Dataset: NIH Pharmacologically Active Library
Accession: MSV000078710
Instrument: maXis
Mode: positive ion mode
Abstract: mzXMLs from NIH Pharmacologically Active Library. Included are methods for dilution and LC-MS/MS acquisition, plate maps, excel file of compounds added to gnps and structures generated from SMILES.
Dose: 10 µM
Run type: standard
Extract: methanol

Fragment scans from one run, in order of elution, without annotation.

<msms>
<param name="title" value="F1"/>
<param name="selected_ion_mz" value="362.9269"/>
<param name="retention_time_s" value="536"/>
<mz_values>133.060 158.956 160.024 173.027 175.038 186.034 187.042 188.053 188.082 188.145 193.130 203.145 226.953 271.122 293.003 307.028 336.077 337.073</mz_values>
<intensity_values>26 23 23 100 24 53 26 74 26 34 24 23 37 32 23 43 56 33</intensity_values>
</msms>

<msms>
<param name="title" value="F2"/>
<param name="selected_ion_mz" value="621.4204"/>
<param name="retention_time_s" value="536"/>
<mz_values>147.182 158.958 197.978 229.123 239.090 254.110 265.965 297.284 311.296 341.100 380.420 445.363 481.446 510.669 527.410 579.333 618.903 619.404</mz_values>
<intensity_values>64 52 49 64 49 58 50 52 60 50 59 49 64 53 53 50 52 100</intensity_values>
</msms>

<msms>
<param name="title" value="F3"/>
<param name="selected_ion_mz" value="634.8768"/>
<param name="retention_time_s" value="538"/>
<mz_values>90.997 107.073 157.981 158.961 186.954 226.950 240.955 243.937 312.900 320.017 351.168 373.238 411.133 415.253 467.375 630.925 631.433 632.626</mz_values>
<intensity_values>39 39 41 63 42 100 61 35 50 40 32 32 37 37 35 37 40 32</intensity_values>
</msms>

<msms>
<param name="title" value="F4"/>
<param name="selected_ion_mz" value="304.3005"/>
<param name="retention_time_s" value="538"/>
<mz_values>91.054 92.054 120.079 129.077 146.093 150.087 186.147 188.153 205.130 212.236 219.083 246.112 261.130 266.170 274.980 275.165 285.152 289.166</mz_values>
<intensity_values>76 24 15 17 18 16 15 21 19 100 19 16 16 20 16 15 20 22</intensity_values>
</msms>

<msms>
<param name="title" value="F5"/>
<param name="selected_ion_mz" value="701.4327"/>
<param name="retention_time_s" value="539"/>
<mz_values>158.962 181.092 226.946 228.175 310.766 357.154 368.860 423.781 439.203 589.303 590.310 629.338 644.351 645.368 646.367 682.559 699.489 701.437</mz_values>
<intensity_values>25 15 59 13 13 12 12 17 18 31 16 16 22 100 28 12 20 16</intensity_values>
</msms>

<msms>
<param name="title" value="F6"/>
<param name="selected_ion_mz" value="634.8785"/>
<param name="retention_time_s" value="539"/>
<mz_values>122.103 142.055 158.963 160.970 186.878 226.948 227.968 240.960 242.959 294.943 296.855 364.926 431.354 488.332 510.458 579.239 593.443 632.861</mz_values>
<intensity_values>23 24 100 31 24 56 31 24 34 32 26 31 26 25 24 26 25 23</intensity_values>
</msms>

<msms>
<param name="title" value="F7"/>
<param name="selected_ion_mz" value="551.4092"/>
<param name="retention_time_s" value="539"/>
<mz_values>117.975 123.094 123.924 188.000 188.069 204.165 213.012 273.102 300.177 334.253 339.177 413.252 533.503 540.333 548.610 549.367 549.475 551.417</mz_values>
<intensity_values>26 31 28 26 31 27 28 29 31 27 32 27 27 39 37 46 32 100</intensity_values>
</msms>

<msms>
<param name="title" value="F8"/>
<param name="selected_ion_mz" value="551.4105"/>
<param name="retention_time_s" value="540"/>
<mz_values>133.089 149.064 158.960 184.885 186.124 187.193 195.034 199.091 221.164 298.356 313.193 369.201 390.293 395.061 507.341 509.382 512.298 512.388</mz_values>
<intensity_values>71 63 66 70 64 56 57 64 59 66 76 99 66 79 61 71 57 100</intensity_values>
</msms>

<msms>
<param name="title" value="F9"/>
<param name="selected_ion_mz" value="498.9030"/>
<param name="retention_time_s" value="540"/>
<mz_values>46.949 90.976 129.985 135.910 143.086 149.079 149.130 150.123 158.962 164.100 191.049 226.940 239.142 282.211 293.040 293.132 344.131 496.323</mz_values>
<intensity_values>35 27 28 28 36 29 26 41 100 26 26 49 38 27 28 34 37 34</intensity_values>
</msms>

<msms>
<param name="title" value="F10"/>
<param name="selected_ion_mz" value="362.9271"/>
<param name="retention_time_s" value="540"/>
<mz_values>70.033 90.894 90.979 99.044 119.101 146.921 147.102 158.965 162.038 173.031 173.062 174.036 186.038 188.051 194.090 212.037 336.069 337.081</mz_values>
<intensity_values>27 27 32 35 32 27 31 25 36 100 31 51 78 83 29 26 86 39</intensity_values>
</msms>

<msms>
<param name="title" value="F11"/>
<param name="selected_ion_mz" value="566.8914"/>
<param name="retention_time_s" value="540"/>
<mz_values>90.976 99.112 158.964 175.129 183.063 218.970 226.949 227.209 243.132 298.916 302.131 369.207 381.290 453.209 525.450 546.693 563.366 564.369</mz_values>
<intensity_values>18 20 46 22 17 18 100 17 18 16 19 19 20 17 16 17 40 40</intensity_values>
</msms>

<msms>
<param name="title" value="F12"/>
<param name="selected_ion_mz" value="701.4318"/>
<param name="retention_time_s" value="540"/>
<mz_values>69.059 140.145 157.856 158.963 181.049 182.052 226.950 433.766 479.275 589.302 590.324 591.366 641.424 644.362 645.373 646.358 699.601 701.424</mz_values>
<intensity_values>21 22 23 79 29 20 100 20 22 29 24 26 26 25 91 50 27 45</intensity_values>
</msms>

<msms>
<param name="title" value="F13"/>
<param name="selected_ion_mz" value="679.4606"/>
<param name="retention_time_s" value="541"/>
<mz_values>78.924 147.117 207.829 226.949 250.127 332.809 343.290 359.021 381.165 383.144 440.204 568.329 608.382 663.450 666.075 677.392 677.465 679.453</mz_values>
<intensity_values>21 46 24 23 27 24 21 40 24 24 25 22 24 27 23 37 39 100</intensity_values>
</msms>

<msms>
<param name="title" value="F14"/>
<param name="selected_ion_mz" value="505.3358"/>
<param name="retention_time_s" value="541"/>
<mz_values>129.983 131.044 135.078 151.076 155.072 158.093 163.039 171.083 184.896 212.127 226.827 408.349 415.296 431.261 453.425 503.318 503.445 505.337</mz_values>
<intensity_values>18 19 20 19 23 18 21 23 19 20 25 18 22 18 21 32 19 100</intensity_values>
</msms>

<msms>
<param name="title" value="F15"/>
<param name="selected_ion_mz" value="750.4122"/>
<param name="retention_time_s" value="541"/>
<mz_values>653.316 693.348 694.348 695.347 696.345 709.378 710.381 711.377 712.381 713.383</mz_values>
<intensity_values>5 27 9 11 4 100 47 45 19 3</intensity_values>
</msms>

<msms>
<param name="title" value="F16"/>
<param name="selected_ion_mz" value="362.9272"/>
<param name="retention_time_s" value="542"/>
<mz_values>61.005 97.093 158.963 160.016 162.037 173.027 175.036 186.033 188.051 188.106 190.074 201.053 226.950 252.152 304.134 307.036 331.340 336.073</mz_values>
<intensity_values>25 23 24 25 20 100 24 47 93 21 21 21 34 22 22 50 22 79</intensity_values>
</msms>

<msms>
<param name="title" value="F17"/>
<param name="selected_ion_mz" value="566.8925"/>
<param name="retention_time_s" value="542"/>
<mz_values>147.083 158.964 160.967 224.107 226.949 243.936 284.292 304.179 311.285 364.229 433.198 509.436 520.829 523.401 525.386 563.378 564.392 565.140</mz_values>
<intensity_values>25 66 30 32 100 28 27 28 29 25 28 33 24 65 35 67 39 26</intensity_values>
</msms>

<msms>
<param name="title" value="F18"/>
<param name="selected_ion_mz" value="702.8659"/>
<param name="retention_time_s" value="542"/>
<mz_values>115.087 158.962 159.973 162.942 197.967 226.950 285.141 289.099 355.064 360.909 509.823 591.378 639.893 645.356 699.282 699.459 699.987 700.535</mz_values>
<intensity_values>39 72 33 31 31 100 29 31 46 35 35 38 31 54 42 42 32 34</intensity_values>
</msms>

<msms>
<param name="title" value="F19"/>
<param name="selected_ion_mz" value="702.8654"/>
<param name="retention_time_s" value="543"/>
<mz_values>90.976 158.961 218.915 226.951 281.057 294.927 389.249 494.394 494.677 511.435 591.406 629.349 644.371 645.368 664.335 699.500 699.996 700.085</mz_values>
<intensity_values>15 26 16 100 14 15 18 15 17 17 30 23 15 16 19 27 15 17</intensity_values>
</msms>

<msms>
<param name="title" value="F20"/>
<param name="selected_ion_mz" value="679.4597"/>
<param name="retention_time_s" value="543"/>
<mz_values>110.101 129.990 158.962 265.956 269.012 325.065 383.139 413.928 439.201 440.191 447.879 472.756 495.256 496.272 551.330 607.397 675.466 679.458</mz_values>
<intensity_values>21 21 21 21 23 30 30 26 61 24 21 21 55 21 40 40 25 100</intensity_values>
</msms>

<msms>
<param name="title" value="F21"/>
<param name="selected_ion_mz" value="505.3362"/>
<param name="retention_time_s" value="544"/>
<mz_values>97.099 120.077 160.107 167.051 184.887 185.116 211.126 217.190 235.204 265.067 280.150 390.204 406.948 422.688 440.087 472.410 483.322 505.332</mz_values>
<intensity_values>22 26 32 23 29 23 32 23 22 23 26 28 26 25 28 23 24 100</intensity_values>
</msms>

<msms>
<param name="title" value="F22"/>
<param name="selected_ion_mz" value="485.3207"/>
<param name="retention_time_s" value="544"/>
<mz_values>104.997 155.073 170.095 171.099 211.123 212.131 213.133 483.369</mz_values>
<intensity_values>5 4 100 18 3 29 12 4</intensity_values>
</msms>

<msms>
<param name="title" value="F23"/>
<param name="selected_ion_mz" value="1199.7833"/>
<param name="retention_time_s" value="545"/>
<mz_values>158.966 219.177 226.952 273.049 507.934 515.900 534.786 537.397 538.397 539.398 551.405 554.325 591.746 921.580 1150.802 1162.316 1197.761 1199.768</mz_values>
<intensity_values>14 18 11 10 12 11 11 33 25 16 10 11 11 17 12 11 12 100</intensity_values>
</msms>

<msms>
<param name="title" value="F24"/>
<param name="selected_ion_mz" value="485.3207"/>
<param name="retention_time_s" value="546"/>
<mz_values>79.890 105.001 108.099 128.995 155.068 157.086 163.044 168.936 170.095 171.098 211.122 212.129 214.136 485.320</mz_values>
<intensity_values>3 4 3 4 4 5 3 3 100 27 7 40 4 4</intensity_values>
</msms>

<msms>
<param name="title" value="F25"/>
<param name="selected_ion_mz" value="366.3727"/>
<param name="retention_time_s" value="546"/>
<mz_values>121.086 122.012 149.027 152.060 159.965 173.027 186.033 188.050 189.056 225.139 306.161 307.028 317.141 321.047 323.095 335.068 336.072 337.068</mz_values>
<intensity_values>27 34 26 27 33 100 37 74 42 27 31 39 44 45 28 27 85 50</intensity_values>
</msms>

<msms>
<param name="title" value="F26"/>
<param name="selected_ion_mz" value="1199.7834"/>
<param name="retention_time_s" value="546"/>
<mz_values>219.174 220.173 226.943 259.176 444.308 447.907 472.247 516.387 537.391 538.395 539.397 676.325 685.432 686.434 729.260 900.610 1184.560 1199.767</mz_values>
<intensity_values>15 10 11 9 10 9 9 10 51 15 9 9 34 16 10 9 11 100</intensity_values>
</msms>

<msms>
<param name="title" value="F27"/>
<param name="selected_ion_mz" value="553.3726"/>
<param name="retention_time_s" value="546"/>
<mz_values>123.114 270.263 280.148 298.344 359.919 369.195 370.189 433.960 457.362 474.890 509.344 510.290 510.375 513.298 525.422 550.634 551.404 551.621</mz_values>
<intensity_values>27 31 29 36 29 56 28 31 28 50 32 36 29 29 30 44 100 33</intensity_values>
</msms>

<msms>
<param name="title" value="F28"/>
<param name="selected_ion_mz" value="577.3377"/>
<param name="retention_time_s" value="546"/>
<mz_values>89.094 239.955 240.047 240.955 242.954 271.892 324.729 381.472 385.745 411.138 481.261 512.401 535.392 536.396 538.417 539.427 553.321 577.330</mz_values>
<intensity_values>28 35 28 100 67 41 39 27 45 27 28 28 58 33 38 45 31 48</intensity_values>
</msms>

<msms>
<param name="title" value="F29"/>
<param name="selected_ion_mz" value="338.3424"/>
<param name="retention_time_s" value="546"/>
<mz_values>102.098 128.106 144.966 146.160 168.076 173.877 185.885 196.116 196.943 198.126 210.122 256.271 268.163 278.170 279.097 300.152 322.176 336.256</mz_values>
<intensity_values>78 89 78 80 89 100 74 89 91 72 80 87 98 74 83 93 85 83</intensity_values>
</msms>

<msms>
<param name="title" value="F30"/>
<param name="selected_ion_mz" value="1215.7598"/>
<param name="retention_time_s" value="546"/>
<mz_values>174.926 226.185 226.947 265.957 373.106 374.865 412.813 539.388 566.887 582.854 584.802 704.761 739.844 745.376 797.730 890.645 1210.250 1215.750</mz_values>
<intensity_values>15 14 33 17 19 15 15 19 17 16 19 16 20 15 15 18 16 100</intensity_values>
</msms>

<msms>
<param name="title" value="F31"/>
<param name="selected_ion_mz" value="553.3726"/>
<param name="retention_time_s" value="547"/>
<mz_values>128.952 144.938 159.098 182.894 197.116 208.076 270.267 463.397 509.388 515.380 518.316 528.992 549.984 550.622 550.689 551.398 551.451 551.629</mz_values>
<intensity_values>36 27 27 27 27 30 32 31 27 32 26 26 38 100 31 46 38 37</intensity_values>
</msms>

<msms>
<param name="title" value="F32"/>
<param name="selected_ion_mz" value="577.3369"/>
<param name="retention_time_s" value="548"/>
<mz_values>158.965 168.933 170.928 182.929 223.967 227.052 240.956 242.951 326.877 335.232 404.805 409.143 411.141 518.303 534.827 544.945 553.397 575.369</mz_values>
<intensity_values>25 41 26 28 30 25 100 98 23 24 29 67 29 23 24 23 28 31</intensity_values>
</msms>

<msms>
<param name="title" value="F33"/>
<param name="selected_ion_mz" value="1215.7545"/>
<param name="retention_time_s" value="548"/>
<mz_values>226.954 265.965 323.224 327.965 347.919 353.903 355.095 372.899 468.833 498.899 617.689 630.193 631.858 634.889 699.467 701.427 799.813 1215.741</mz_values>
<intensity_values>18 18 16 18 19 16 16 17 16 17 16 19 19 16 17 39 19 100</intensity_values>
</msms>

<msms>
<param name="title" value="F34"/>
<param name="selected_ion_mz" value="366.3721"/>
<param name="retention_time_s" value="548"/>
<mz_values>44.947 100.111 121.101 130.073 149.027 149.113 162.039 173.027 175.039 186.010 186.037 188.053 223.973 226.153 256.772 307.035 336.070 337.070</mz_values>
<intensity_values>28 22 26 25 26 26 22 100 52 22 22 62 22 22 23 23 41 22</intensity_values>
</msms>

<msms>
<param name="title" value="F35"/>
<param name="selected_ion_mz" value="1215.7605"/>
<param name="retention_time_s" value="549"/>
<mz_values>158.963 226.947 242.921 401.959 512.969 537.394 551.414 553.366 555.351 558.418 645.368 645.545 759.842 1074.580 1199.646 1200.770 1213.759 1215.751</mz_values>
<intensity_values>22 21 21 24 22 29 41 29 31 23 36 22 22 21 21 24 30 100</intensity_values>
</msms>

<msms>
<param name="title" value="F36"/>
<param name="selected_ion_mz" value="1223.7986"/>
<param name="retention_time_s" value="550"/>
<mz_values>240.955 243.968 409.147 410.147 411.141 412.148 537.385 577.333 578.331 578.673 579.330 580.333 580.404 581.333 709.380 710.380 711.375 712.382</mz_values>
<intensity_values>7 4 12 4 11 4 5 100 39 3 43 23 3 8 29 14 12 6</intensity_values>
</msms>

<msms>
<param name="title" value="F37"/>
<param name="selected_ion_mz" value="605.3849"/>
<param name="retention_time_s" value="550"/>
<mz_values>94.071 117.983 138.077 212.951 221.075 270.920 333.852 402.969 481.314 485.686 498.565 517.279 537.232 537.391 538.394 539.385 557.384 563.443</mz_values>
<intensity_values>23 19 21 19 25 19 20 23 19 22 20 24 22 100 28 34 22 28</intensity_values>
</msms>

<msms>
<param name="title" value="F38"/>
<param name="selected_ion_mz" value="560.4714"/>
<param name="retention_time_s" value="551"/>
<mz_values>184.881 252.883 288.840 289.185 326.291 349.208 354.172 370.267 417.249 491.449 514.765 515.298 516.324 517.340 520.348 522.380 523.394 533.318</mz_values>
<intensity_values>96 63 77 65 75 60 60 79 73 88 71 83 87 100 65 60 83 100</intensity_values>
</msms>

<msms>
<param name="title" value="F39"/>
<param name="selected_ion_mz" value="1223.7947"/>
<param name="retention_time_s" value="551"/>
<mz_values>240.958 241.960 242.959 244.953 409.145 410.152 411.139 412.142 577.332 578.335 579.332 580.329 581.331 709.378 710.385 711.383 712.385 713.390</mz_values>
<intensity_values>27 4 8 4 33 7 13 7 100 30 60 23 8 30 14 12 5 5</intensity_values>
</msms>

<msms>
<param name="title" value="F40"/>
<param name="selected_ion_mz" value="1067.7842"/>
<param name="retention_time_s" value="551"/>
<mz_values>189.085 220.978 242.983 267.958 313.182 350.929 402.806 477.905 496.337 496.723 531.545 537.385 538.384 547.350 553.369 554.374 555.363 635.616</mz_values>
<intensity_values>16 17 19 15 28 16 16 18 17 16 15 50 50 18 100 46 37 15</intensity_values>
</msms>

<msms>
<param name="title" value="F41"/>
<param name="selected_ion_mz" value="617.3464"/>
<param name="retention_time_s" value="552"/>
<mz_values>108.953 130.994 162.936 164.930 168.936 186.944 204.984 219.167 222.949 230.290 235.009 240.960 329.117 409.141 411.153 577.337 578.328 579.324</mz_values>
<intensity_values>31 25 43 29 30 70 25 28 38 26 30 72 26 57 39 100 48 86</intensity_values>
</msms>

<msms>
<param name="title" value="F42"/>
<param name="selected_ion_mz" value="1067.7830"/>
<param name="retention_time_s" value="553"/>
<mz_values>236.784 303.029 397.903 444.485 479.011 488.586 537.386 538.403 539.399 551.410 552.406 553.364 554.362 555.367 679.395 731.925 860.658 960.427</mz_values>
<intensity_values>18 17 20 20 17 21 74 28 26 36 18 100 71 25 19 18 17 18</intensity_values>
</msms>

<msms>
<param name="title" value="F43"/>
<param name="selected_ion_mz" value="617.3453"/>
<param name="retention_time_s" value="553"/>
<mz_values>62.018 90.947 128.857 168.937 180.926 216.978 222.953 231.970 240.960 242.950 259.099 282.185 329.104 332.109 336.137 409.148 411.139 577.338</mz_values>
<intensity_values>24 34 24 24 31 25 36 30 100 70 24 30 42 29 25 78 34 43</intensity_values>
</msms>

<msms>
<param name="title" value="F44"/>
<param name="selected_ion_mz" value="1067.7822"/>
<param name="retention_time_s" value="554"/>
<mz_values>226.950 306.922 306.971 416.710 510.224 537.394 537.607 538.405 539.401 540.268 540.657 551.398 553.362 554.369 556.366 578.660 619.304 731.614</mz_values>
<intensity_values>39 19 19 25 29 75 23 20 18 22 23 44 100 87 22 29 19 19</intensity_values>
</msms>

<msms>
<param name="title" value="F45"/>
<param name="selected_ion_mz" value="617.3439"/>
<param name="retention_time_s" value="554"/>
<mz_values>178.934 186.155 186.970 213.070 216.978 219.173 220.975 221.082 222.998 237.082 240.959 241.240 242.956 275.045 409.150 559.902 577.335 579.322</mz_values>
<intensity_values>18 19 20 18 33 18 20 18 21 20 100 21 59 19 22 24 20 19</intensity_values>
</msms>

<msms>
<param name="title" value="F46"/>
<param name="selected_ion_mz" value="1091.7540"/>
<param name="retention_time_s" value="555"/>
<mz_values>158.961 240.952 242.953 344.287 392.771 409.150 410.146 411.141 537.397 567.766 577.243 577.338 578.339 579.336 580.332 602.773 617.330 794.633</mz_values>
<intensity_values>12 18 20 22 14 18 30 35 18 12 16 100 26 41 22 12 19 13</intensity_values>
</msms>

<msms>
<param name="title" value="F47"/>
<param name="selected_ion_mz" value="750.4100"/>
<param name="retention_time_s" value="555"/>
<mz_values>189.156 269.106 315.054 331.143 521.213 521.253 537.392 631.417 637.268 654.321 693.346 694.352 695.342 696.363 709.380 710.386 711.375 712.380</mz_values>
<intensity_values>7 8 8 6 8 7 8 11 8 7 20 10 25 6 100 49 54 17</intensity_values>
</msms>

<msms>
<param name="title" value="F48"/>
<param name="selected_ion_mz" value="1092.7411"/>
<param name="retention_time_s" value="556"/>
<mz_values>219.852 240.957 333.133 394.366 409.147 410.158 411.141 412.147 435.028 537.390 538.391 539.404 575.003 577.335 578.340 579.334 579.934 581.327</mz_values>
<intensity_values>22 29 17 14 23 16 26 17 16 28 14 15 15 100 26 49 14 23</intensity_values>
</msms>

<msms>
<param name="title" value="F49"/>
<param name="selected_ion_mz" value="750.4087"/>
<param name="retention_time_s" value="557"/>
<mz_values>216.981 399.736 437.876 487.193 491.185 537.366 637.281 653.325 654.843 693.348 694.342 695.332 696.355 701.327 709.378 710.388 711.380 712.378</mz_values>
<intensity_values>9 9 12 13 9 9 10 15 9 15 28 25 19 9 100 45 63 20</intensity_values>
</msms>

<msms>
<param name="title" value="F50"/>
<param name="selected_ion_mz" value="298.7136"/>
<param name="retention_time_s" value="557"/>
<mz_values>60.003 112.921 115.925 126.951 128.986 131.964 136.068 144.965 148.955 164.969 176.924 180.073 180.979 197.998 216.984 219.018 234.998 254.929</mz_values>
<intensity_values>61 51 54 48 46 51 57 46 49 48 53 60 46 47 80 52 100 53</intensity_values>
</msms>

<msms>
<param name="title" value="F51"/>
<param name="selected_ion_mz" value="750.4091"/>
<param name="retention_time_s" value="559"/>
<mz_values>158.926 200.969 209.203 214.917 216.934 237.296 250.931 441.304 631.423 660.867 693.341 694.348 695.347 709.384 710.383 711.376 712.378 713.346</mz_values>
<intensity_values>17 16 20 18 17 17 26 18 29 18 17 38 33 100 40 53 27 22</intensity_values>
</msms>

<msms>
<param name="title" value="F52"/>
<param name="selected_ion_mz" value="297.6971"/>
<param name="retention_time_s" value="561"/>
<mz_values>59.949 96.927 112.921 113.010 126.951 140.915 146.962 158.925 184.112 198.974 210.960 214.855 214.915 216.983 234.992 250.937 253.194 272.162</mz_values>
<intensity_values>21 34 36 30 23 100 21 83 21 35 24 26 67 41 22 43 27 24</intensity_values>
</msms>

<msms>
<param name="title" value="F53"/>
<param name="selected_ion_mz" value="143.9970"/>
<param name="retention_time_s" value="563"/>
<mz_values>72.029 100.955 103.955 105.074</mz_values>
<intensity_values>86 98 100 80</intensity_values>
</msms>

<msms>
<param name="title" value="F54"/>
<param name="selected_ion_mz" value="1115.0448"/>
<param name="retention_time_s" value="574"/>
<mz_values>98.866 150.990 165.022 176.026 176.999 178.020 194.031 196.032 197.030 272.152 760.562 791.550 823.596 843.843 876.803 900.978 1028.572 1109.938</mz_values>
<intensity_values>22 15 19 17 12 17 100 86 16 15 15 15 15 19 13 18 18 14</intensity_values>
</msms>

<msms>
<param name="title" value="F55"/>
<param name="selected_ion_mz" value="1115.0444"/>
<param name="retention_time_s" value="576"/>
<mz_values>114.972 172.152 176.020 182.087 190.822 193.122 193.232 194.036 195.036 195.074 196.033 197.038 202.020 789.591 792.105 836.931 933.455 1032.066</mz_values>
<intensity_values>15 17 17 18 19 24 12 100 18 15 67 21 18 14 17 23 14 15</intensity_values>
</msms>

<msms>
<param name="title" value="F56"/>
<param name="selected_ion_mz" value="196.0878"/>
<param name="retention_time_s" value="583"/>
<mz_values>116.997 120.954 124.108 127.955 134.937 138.951 139.957 141.071 141.968 152.948 156.975 160.967 166.063 167.072 168.929 169.867 174.972 196.091</mz_values>
<intensity_values>29 48 28 19 22 21 25 32 20 25 23 20 31 100 23 21 25 44</intensity_values>
</msms>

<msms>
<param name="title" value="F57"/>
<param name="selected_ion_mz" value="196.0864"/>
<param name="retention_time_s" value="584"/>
<mz_values>102.044 102.933 113.958 114.049 115.058 121.951 129.068 136.935 138.950 150.978 156.973 165.102 166.061 167.069 167.927 168.075 174.977 193.016</mz_values>
<intensity_values>16 15 10 12 19 14 10 16 19 15 16 13 17 100 10 22 21 17</intensity_values>
</msms>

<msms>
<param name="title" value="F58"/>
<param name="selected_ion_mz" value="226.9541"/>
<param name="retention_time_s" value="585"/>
<mz_values>97.982 100.913 101.946 116.969 117.931 120.950 123.121 126.933 128.930 135.943 136.942 160.909 163.940 166.044 167.920 174.035 174.989 184.965</mz_values>
<intensity_values>43 44 57 47 49 81 58 48 52 69 45 69 100 49 49 48 53 82</intensity_values>
</msms>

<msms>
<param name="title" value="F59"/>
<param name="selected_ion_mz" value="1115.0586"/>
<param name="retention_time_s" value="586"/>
<mz_values>100.129 144.998 148.164 158.968 174.984 177.015 192.022 193.986 194.034 195.024 196.037 197.036 197.111 204.014 777.623 817.758 846.365 944.139</mz_values>
<intensity_values>23 26 17 19 25 16 20 17 100 17 19 23 16 18 17 15 16 18</intensity_values>
</msms>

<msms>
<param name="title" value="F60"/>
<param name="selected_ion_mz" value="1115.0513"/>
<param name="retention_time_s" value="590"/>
<mz_values>85.002 110.976 167.211 193.889 194.034 195.034 196.030 197.039 204.017 221.991 253.109 318.931 543.967 756.194 807.070 815.557 880.975 930.139</mz_values>
<intensity_values>12 12 13 14 100 21 41 13 17 12 13 15 14 12 12 17 16 18</intensity_values>
</msms>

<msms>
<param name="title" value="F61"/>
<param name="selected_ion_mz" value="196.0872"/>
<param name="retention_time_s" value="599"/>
<mz_values>62.035 99.092 104.964 116.933 126.955 138.962 139.054 140.048 140.985 141.070 148.996 155.954 156.959 156.976 166.075 167.005 167.072 174.971</mz_values>
<intensity_values>20 19 31 23 23 22 26 30 23 25 18 20 31 34 23 24 100 18</intensity_values>
</msms>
